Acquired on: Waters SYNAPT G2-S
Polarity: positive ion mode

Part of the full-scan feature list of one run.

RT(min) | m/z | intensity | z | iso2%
9.74 | 162.2484 | 1.6e3 | - | -
9.74 | 162.3571 | 1.6e3 | - | -
9.74 | 162.2614 | 1.4e3 | - | -
9.74 | 801.2484 | 5.0e2 | - | -
9.74 | 264.1254 | 4.8e2 | - | -
9.74 | 103.0753 | 3.6e2 | - | -
9.74 | 163.4766 | 3.3e2 | - | -
9.82 | 180.1019 | 6.7e2 | - | -
9.82 | 192.0153 | 5.6e2 | - | -
9.82 | 152.0712 | 5.6e2 | - | -
9.82 | 133.0730 | 5.0e2 | - | -
9.82 | 152.0218 | 4.9e2 | - | -
9.82 | 614.1798 | 2.8e2 | - | -
9.82 | 163.0628 | 2.0e2 | - | -
9.88 | 371.1141 | 1.5e3 | - | -
9.88 | 114.0667 | 1.5e3 | - | -
9.88 | 171.0770 | 8.2e2 | - | -
9.88 | 160.0969 | 5.2e2 | - | -
9.88 | 221.0858 | 4.8e2 | - | -
9.88 | 764.2137 | 4.3e2 | - | -
9.88 | 777.9281 | 3.1e2 | - | -
9.88 | 564.3528 | 2.5e2 | - | -
9.96 | 196.0971 | 1.7e3 | - | -
9.96 | 283.1747 | 7.0e2 | - | -
9.96 | 238.1435 | 6.6e2 | - | -
9.96 | 297.0467 | 5.5e2 | - | -
9.96 | 401.2371 | 5.3e2 | - | -
9.96 | 538.1615 | 5.2e2 | - | -
10.02 | 248.1486 | 1.6e3 | - | -
10.02 | 836.2244 | 1.4e3 | - | -
10.02 | 209.1721 | 1.3e3 | - | -
10.02 | 342.2011 | 6.1e2 | - | -
10.02 | 237.1241 | 5.9e2 | - | -
10.02 | 200.1285 | 5.5e2 | - | -
10.02 | 187.1454 | 5.3e2 | - | -
10.02 | 170.1370 | 5.3e2 | - | -
10.02 | 125.1095 | 4.5e2 | - | -
10.02 | 239.1479 | 4.3e2 | - | -
10.02 | 219.1873 | 2.9e2 | - | -
10.02 | 204.1139 | 2.9e2 | - | -
10.10 | 102.0555 | 1.5e3 | - | -
10.10 | 168.0773 | 1.2e3 | - | -
10.10 | 186.1069 | 1.2e3 | - | -
10.10 | 381.1697 | 1.1e3 | - | -
10.10 | 184.0905 | 1.0e3 | - | -
10.10 | 799.2450 | 9.9e2 | - | -
10.10 | 334.3373 | 8.1e2 | - | -
10.10 | 429.0917 | 7.7e2 | - | -
10.10 | 255.1345 | 5.7e2 | - | -
10.10 | 257.1505 | 4.6e2 | - | -
10.10 | 225.1268 | 3.9e2 | - | -
10.15 | 142.0871 | 1.6e3 | - | -
10.15 | 111.0559 | 1.3e3 | - | -
10.15 | 173.1289 | 1.2e3 | - | -
10.15 | 230.0962 | 1.1e3 | - | -
10.15 | 159.1136 | 9.1e2 | - | -
10.15 | 189.1599 | 8.2e2 | - | -
10.15 | 279.6884 | 5.0e2 | - | -
10.15 | 230.1401 | 4.3e2 | - | -
10.15 | 192.1387 | 4.1e2 | - | -
10.15 | 209.0116 | 4.0e2 | - | -
10.15 | 251.1398 | 3.7e2 | - | -
10.15 | 369.3833 | 3.5e2 | - | -
10.15 | 399.2466 | 3.4e2 | - | -
10.21 | 214.1193 | 1.9e3 | - | -
10.21 | 361.2082 | 1.6e3 | - | -
10.21 | 194.0322 | 1.4e3 | - | -
10.21 | 201.1236 | 6.3e2 | - | -
10.21 | 367.0647 | 5.8e2 | - | -
10.21 | 486.5018 | 5.4e2 | - | -
10.21 | 322.2124 | 4.9e2 | - | -
10.21 | 222.1329 | 4.6e2 | - | -
10.21 | 274.1791 | 4.6e2 | - | -
10.21 | 664.4584 | 4.5e2 | - | -
10.21 | 139.1232 | 3.7e2 | - | -
10.21 | 154.1348 | 3.2e2 | - | -
10.21 | 154.0862 | 3.1e2 | - | -
10.29 | 216.0144 | 1.7e3 | - | -
10.29 | 688.1874 | 1.0e3 | - | -
10.29 | 663.8501 | 8.8e2 | - | -
10.29 | 145.0972 | 8.8e2 | - | -
10.29 | 166.0866 | 8.7e2 | - | -
10.29 | 170.1303 | 8.1e2 | - | -
10.29 | 204.1222 | 7.7e2 | - | -
10.29 | 144.0482 | 7.5e2 | - | -
10.29 | 537.1645 | 6.1e2 | - | -
10.29 | 178.1435 | 5.7e2 | - | -
10.29 | 174.0889 | 4.1e2 | - | -
10.29 | 208.1326 | 3.9e2 | - | -
10.35 | 127.0871 | 1.8e3 | - | -
10.35 | 415.0351 | 1.5e3 | 1 | 32
10.35 | 116.0712 | 1.3e3 | - | -
10.35 | 157.0980 | 1.3e3 | - | -
10.35 | 158.0929 | 9.2e2 | - | -
10.35 | 203.1130 | 8.0e2 | - | -
10.35 | 380.1563 | 5.8e2 | - | -
10.35 | 261.1561 | 4.4e2 | - | -
10.35 | 788.6744 | 4.2e2 | - | -
10.35 | 112.0873 | 4.1e2 | - | -
10.35 | 157.0614 | 3.4e2 | - | -
10.35 | 710.2019 | 3.4e2 | - | -
10.35 | 313.1767 | 3.3e2 | - | -
10.35 | 110.0613 | 2.8e2 | - | -
10.43 | 210.1127 | 1.6e3 | - | -
10.43 | 255.0902 | 1.1e3 | - | -
10.43 | 252.1727 | 8.2e2 | - | -
10.43 | 722.5083 | 5.5e2 | - | -
10.43 | 294.2077 | 5.1e2 | - | -
10.43 | 280.0950 | 5.0e2 | - | -
10.43 | 503.1090 | 4.7e2 | - | -
10.43 | 242.2834 | 2.9e2 | - | -
10.49 | 837.2320 | 1.2e3 | - | -
10.49 | 327.2014 | 6.8e2 | - | -
10.49 | 371.2296 | 5.7e2 | - | -
10.57 | 200.0416 | 1.1e3 | - | -
10.57 | 160.9013 | 8.1e2 | - | -
10.57 | 206.1383 | 5.3e2 | - | -
10.57 | 335.1660 | 4.4e2 | - | -
10.57 | 348.1643 | 4.1e2 | - | -
10.63 | 261.1309 | 9.6e2 | - | -
10.63 | 274.9109 | 9.6e2 | - | -
10.63 | 751.2244 | 7.5e2 | - | -
10.63 | 250.1644 | 6.3e2 | - | -
10.63 | 379.1926 | 6.2e2 | - | -
10.63 | 506.2765 | 4.6e2 | - | -
10.63 | 195.1866 | 4.4e2 | - | -
10.68 | 376.1963 | 1.9e3 | - | -
10.68 | 115.0870 | 1.1e3 | - | -
10.68 | 413.2644 | 1.1e3 | - | -
10.68 | 360.1231 | 1.1e3 | - | -
10.68 | 340.8815 | 9.8e2 | - | -
10.68 | 266.9995 | 8.3e2 | - | -
10.68 | 305.1565 | 8.1e2 | - | -
10.68 | 311.1594 | 7.9e2 | - | -
10.68 | 467.2446 | 5.9e2 | - | -
10.68 | 316.1863 | 5.9e2 | - | -
10.68 | 212.2372 | 5.5e2 | - | -
10.68 | 173.0792 | 4.6e2 | - | -
10.68 | 223.0641 | 3.7e2 | - | -
10.76 | 178.0591 | 1.7e3 | - | -
10.76 | 324.1281 | 1.4e3 | - | -
10.76 | 273.1666 | 1.2e3 | - | -
10.76 | 162.0768 | 1.1e3 | - | -
10.76 | 289.0913 | 1.1e3 | - | -
10.76 | 663.4500 | 9.8e2 | - | -
10.76 | 364.1201 | 9.1e2 | - | -
10.76 | 335.1251 | 6.9e2 | - | -
10.76 | 423.2199 | 6.8e2 | - | -
10.76 | 215.1259 | 4.2e2 | - | -
10.76 | 248.1622 | 4.1e2 | - | -
10.76 | 801.2413 | 3.9e2 | - | -
10.82 | 320.1699 | 1.6e3 | - | -
10.82 | 144.0653 | 1.4e3 | - | -
10.82 | 126.0912 | 1.3e3 | - | -
10.82 | 331.2108 | 8.4e2 | - | -
10.82 | 300.2027 | 6.7e2 | - | -
10.82 | 288.1047 | 6.5e2 | - | -
10.82 | 203.0530 | 6.0e2 | - | -
10.82 | 111.0924 | 5.4e2 | - | -
10.82 | 268.9777 | 4.5e2 | - | -
10.82 | 256.1172 | 3.9e2 | - | -
10.82 | 273.1445 | 3.7e2 | - | -
10.82 | 429.3177 | 2.9e2 | - | -
10.90 | 171.1130 | 1.5e3 | - | -
10.90 | 172.0968 | 1.4e3 | - | -
10.90 | 612.1866 | 1.4e3 | - | -
10.90 | 147.1132 | 1.4e3 | - | -
10.90 | 226.1436 | 1.3e3 | - | -
10.90 | 206.1514 | 1.1e3 | - | -
10.90 | 185.0973 | 6.8e2 | - | -
10.90 | 119.0889 | 5.0e2 | - | -
10.90 | 760.5795 | 4.5e2 | - | -
10.90 | 221.0839 | 4.5e2 | - | -
10.90 | 813.6835 | 4.1e2 | - | -
10.90 | 204.1136 | 4.0e2 | - | -
10.96 | 787.6685 | 1.5e3 | 1 | -
10.96 | 151.9836 | 1.4e3 | - | -
10.96 | 243.1337 | 1.3e3 | - | -
10.96 | 250.1278 | 7.2e2 | - | -
10.96 | 786.5973 | 6.7e2 | - | -
10.96 | 503.1042 | 6.5e2 | - | -
10.96 | 722.4979 | 5.8e2 | - | -
10.96 | 629.8188 | 5.8e2 | - | -
10.96 | 758.5713 | 5.6e2 | - | -
10.96 | 109.0765 | 5.4e2 | - | -
10.96 | 126.0555 | 4.6e2 | - | -
10.96 | 287.1567 | 4.3e2 | - | -
10.96 | 816.6995 | 4.2e2 | - | -
10.96 | 788.6057 | 3.3e2 | - | -
11.04 | 225.1245 | 5.7e2 | - | -
11.04 | 348.3247 | 4.8e2 | - | -
11.04 | 556.4423 | 4.3e2 | - | -
11.04 | 614.1771 | 3.6e2 | - | -
11.10 | 310.1494 | 1.0e3 | - | -
11.10 | 309.2164 | 8.6e2 | - | -
11.10 | 515.5371 | 4.4e2 | - | -
11.10 | 309.1898 | 4.2e2 | - | -
11.16 | 298.0962 | 1.9e3 | - | -
11.16 | 340.1593 | 1.1e3 | - | -
11.16 | 745.3787 | 7.7e2 | - | -
11.16 | 818.4523 | 7.2e2 | - | -
11.16 | 195.1132 | 5.8e2 | - | -
11.16 | 459.4721 | 3.7e2 | - | -
11.16 | 327.0774 | 3.6e2 | - | -
11.16 | 270.1338 | 3.2e2 | - | -
11.16 | 151.0971 | 3.2e2 | - | -
11.24 | 297.2171 | 1.1e3 | - | -
11.24 | 689.1983 | 7.3e2 | - | -
11.24 | 441.2944 | 6.0e2 | - | -
11.24 | 512.4141 | 5.9e2 | - | -
11.24 | 207.1508 | 3.7e2 | - | -
11.24 | 148.0971 | 3.5e2 | - | -
11.24 | 214.1311 | 3.3e2 | - | -
11.24 | 400.9838 | 2.8e2 | - | -
11.30 | 122.9564 | 3.5e2 | - | -
11.30 | 343.9935 | 3.5e2 | - | -
11.30 | 489.2851 | 2.9e2 | - | -
11.38 | 266.1229 | 1.2e3 | - | -
11.38 | 160.9016 | 1.1e3 | - | -
11.38 | 799.2453 | 6.2e2 | - | -
11.38 | 296.1694 | 5.9e2 | - | -
11.38 | 219.0520 | 5.7e2 | - | -
11.38 | 407.2279 | 5.6e2 | - | -
11.38 | 306.3059 | 5.0e2 | - | -
11.38 | 384.2221 | 5.0e2 | - | -
11.38 | 325.2103 | 4.6e2 | - | -
11.38 | 199.1803 | 4.1e2 | - | -
11.38 | 759.5698 | 3.1e2 | - | -
11.43 | 255.1336 | 1.4e3 | - | -
11.43 | 284.3288 | 1.4e3 | - | -
11.43 | 763.2073 | 9.2e2 | - | -
11.43 | 177.1241 | 7.5e2 | - | -
11.43 | 195.1221 | 6.4e2 | - | -
11.43 | 324.3256 | 5.6e2 | - | -
11.43 | 445.2624 | 5.0e2 | - | -
11.43 | 746.3679 | 4.9e2 | - | -
11.43 | 181.1340 | 4.4e2 | - | -
11.43 | 216.0139 | 4.2e2 | - | -
11.51 | 209.1662 | 1.1e3 | - | -
11.51 | 356.1907 | 8.8e2 | - | -
11.51 | 194.8865 | 8.2e2 | - | -
11.51 | 354.1752 | 7.4e2 | - | -
11.51 | 342.0166 | 6.2e2 | - | -
11.51 | 556.4378 | 4.2e2 | - | -
11.51 | 261.1288 | 4.1e2 | - | -
11.51 | 225.1609 | 3.9e2 | - | -
11.51 | 196.8674 | 3.4e2 | - | -
11.51 | 227.1998 | 2.7e2 | - | -
11.57 | 236.1484 | 1.1e3 | - | -
11.57 | 688.1819 | 8.5e2 | 1 | -
11.57 | 327.1996 | 7.7e2 | - | -
11.57 | 207.0337 | 7.5e2 | - | -
11.57 | 246.1575 | 6.5e2 | - | -
11.57 | 413.2639 | 5.8e2 | - | -
11.57 | 476.3041 | 5.2e2 | - | -
11.57 | 538.1615 | 4.8e2 | - | -
11.57 | 182.0811 | 3.3e2 | - | -
11.57 | 153.8608 | 3.0e2 | - | -
11.63 | 268.2632 | 1.6e3 | - | -
11.63 | 270.1440 | 1.0e3 | - | -
11.63 | 340.1968 | 9.5e2 | - | -
11.63 | 192.1234 | 8.5e2 | - | -
11.63 | 137.0459 | 6.1e2 | - | -
11.63 | 296.1726 | 4.7e2 | - | -
11.63 | 309.1845 | 4.3e2 | - | -
11.63 | 225.1965 | 4.1e2 | - | -
11.63 | 690.1924 | 3.6e2 | - | -
11.63 | 242.2833 | 3.4e2 | - | -
11.71 | 176.8752 | 7.8e2 | - | -
11.71 | 664.4578 | 7.4e2 | 3 | -
11.71 | 371.0994 | 6.0e2 | - | -
11.71 | 471.1821 | 5.9e2 | - | -
11.71 | 664.7754 | 4.7e2 | - | -
11.71 | 252.1947 | 4.7e2 | - | -
11.71 | 298.1470 | 4.7e2 | - | -
11.71 | 837.2461 | 4.6e2 | - | -
11.71 | 601.3318 | 4.0e2 | - | -
11.71 | 225.1490 | 3.6e2 | - | -
11.71 | 178.1239 | 3.4e2 | - | -
11.71 | 151.8619 | 3.2e2 | - | -
11.77 | 751.2317 | 1.1e3 | - | -
11.77 | 149.0592 | 7.6e2 | - | -
11.77 | 486.5010 | 6.0e2 | - | -
11.77 | 357.0705 | 5.9e2 | - | -
11.77 | 214.2529 | 5.1e2 | - | -
11.77 | 212.8422 | 4.7e2 | - | -
11.77 | 187.1266 | 4.2e2 | - | -
11.77 | 351.0964 | 3.8e2 | - | -
11.85 | 457.1685 | 1.0e3 | - | -
11.85 | 121.0402 | 1.0e3 | - | -
11.85 | 282.1524 | 8.1e2 | - | -
11.85 | 173.9895 | 7.6e2 | - | -
11.85 | 503.1038 | 6.2e2 | - | -
11.85 | 307.2031 | 5.9e2 | - | -
11.85 | 235.9125 | 4.6e2 | - | -
11.85 | 325.2135 | 4.3e2 | - | -
11.85 | 195.1858 | 4.2e2 | - | -
11.85 | 178.0594 | 4.0e2 | - | -
11.85 | 430.2415 | 3.8e2 | - | -
11.85 | 238.1804 | 3.1e2 | - | -
11.85 | 190.1217 | 3.0e2 | - | -
11.85 | 189.1624 | 2.7e2 | - | -
11.91 | 465.0495 | 1.6e3 | - | -
11.91 | 449.0763 | 1.5e3 | - | -
11.91 | 429.0878 | 1.2e3 | - | -
11.91 | 430.0890 | 5.8e2 | - | -
11.91 | 371.3254 | 5.5e2 | - | -
11.91 | 130.0499 | 4.5e2 | - | -
11.91 | 327.0753 | 3.7e2 | - | -
11.91 | 178.0021 | 2.1e2 | - | -
11.99 | 506.2754 | 4.7e2 | - | -
11.99 | 403.0705 | 3.1e2 | - | -
12.04 | 272.1718 | 6.4e2 | - | -
12.04 | 338.1413 | 5.8e2 | - | -
12.04 | 239.1487 | 5.3e2 | - | -
12.04 | 815.6843 | 4.3e2 | - | -
12.04 | 758.5714 | 4.2e2 | - | -
12.04 | 568.1829 | 3.5e2 | - | -
12.04 | 384.0598 | 2.8e2 | - | -
12.10 | 312.1642 | 1.5e3 | - | -
12.10 | 310.2003 | 1.2e3 | - | -
12.10 | 309.2179 | 8.4e2 | - | -
12.10 | 280.1385 | 4.9e2 | - | -
12.10 | 261.1268 | 4.8e2 | - | -
12.10 | 163.0746 | 4.5e2 | - | -
12.10 | 209.2012 | 4.4e2 | - | -
12.10 | 506.3150 | 4.4e2 | - | -
12.10 | 264.0428 | 3.9e2 | - | -
12.10 | 257.1494 | 3.8e2 | - | -
12.10 | 111.0560 | 3.7e2 | - | -
12.10 | 801.2406 | 3.3e2 | - | -
12.18 | 429.2404 | 9.1e2 | - | -
12.18 | 371.2281 | 5.4e2 | - | -
12.18 | 360.0271 | 3.6e2 | - | -
12.18 | 197.1294 | 3.1e2 | - | -
12.18 | 182.1179 | 3.1e2 | - | -
12.18 | 158.9509 | 2.9e2 | - | -
12.24 | 296.2943 | 6.7e2 | - | -
12.24 | 176.1046 | 5.9e2 | - | -
12.24 | 125.1080 | 4.4e2 | - | -
12.24 | 135.0802 | 3.8e2 | - | -
12.24 | 306.2146 | 3.5e2 | - | -
12.24 | 272.1662 | 3.5e2 | - | -
12.32 | 252.1705 | 1.0e3 | - | -
12.32 | 219.1868 | 6.1e2 | - | -
12.32 | 307.1987 | 5.0e2 | - | -
12.32 | 171.9779 | 5.0e2 | - | -
12.32 | 799.2462 | 4.7e2 | - | -
12.32 | 751.2195 | 4.7e2 | - | -
12.32 | 236.1645 | 4.4e2 | - | -
12.32 | 371.0626 | 4.4e2 | - | -
12.32 | 752.2331 | 4.3e2 | - | -
12.32 | 164.0920 | 3.6e2 | - | -
12.32 | 376.9955 | 3.2e2 | - | -
12.32 | 252.1224 | 3.1e2 | - | -
12.32 | 381.1469 | 2.9e2 | - | -
12.38 | 241.2354 | 8.3e2 | - | -
12.38 | 472.1772 | 8.1e2 | - | -
12.38 | 132.0777 | 5.3e2 | - | -
12.38 | 168.0476 | 4.4e2 | - | -
12.38 | 348.3213 | 4.3e2 | - | -
12.38 | 179.1171 | 4.2e2 | - | -
12.38 | 102.0553 | 3.8e2 | - | -
12.38 | 163.9884 | 3.6e2 | - | -
12.46 | 487.1652 | 1.4e3 | - | -
12.46 | 139.0506 | 1.1e3 | - | -
12.46 | 722.5067 | 8.3e2 | - | -
12.46 | 177.1122 | 7.3e2 | - | -
12.46 | 446.1346 | 5.2e2 | - | -
12.46 | 419.0433 | 4.8e2 | - | -
12.46 | 356.1931 | 4.6e2 | - | -
12.46 | 838.2321 | 4.6e2 | - | -
12.46 | 313.1838 | 4.4e2 | - | -
12.46 | 312.1619 | 4.1e2 | - | -
12.46 | 285.3341 | 3.3e2 | - | -
12.46 | 149.0960 | 2.8e2 | - | -
12.46 | 225.1632 | 2.5e2 | - | -
12.52 | 328.6958 | 1.5e3 | 2 | -
12.52 | 357.0694 | 7.8e2 | - | -
12.52 | 343.2958 | 7.7e2 | - | -
12.52 | 239.1135 | 6.5e2 | - | -
12.52 | 468.3870 | 6.3e2 | - | -
12.52 | 212.9883 | 5.1e2 | - | -
12.52 | 198.9176 | 4.6e2 | - | -
12.52 | 303.1773 | 4.3e2 | - | -
12.52 | 489.2898 | 4.2e2 | - | -
12.52 | 235.9141 | 3.3e2 | - | -
12.57 | 243.1339 | 1.3e3 | - | -
12.57 | 112.1128 | 8.4e2 | - | -
12.57 | 230.1865 | 7.0e2 | - | -
12.57 | 181.1590 | 6.4e2 | - | -
12.57 | 120.9829 | 5.3e2 | - | -
12.57 | 457.2704 | 5.2e2 | - | -
12.57 | 206.1380 | 4.1e2 | - | -
12.57 | 462.2909 | 2.6e2 | - | -
12.65 | 361.1953 | 1.3e3 | - | -
12.65 | 236.1493 | 1.2e3 | - | -
12.65 | 266.1590 | 1.0e3 | - | -
12.65 | 298.1876 | 6.6e2 | - | -
12.65 | 237.1961 | 6.3e2 | - | -
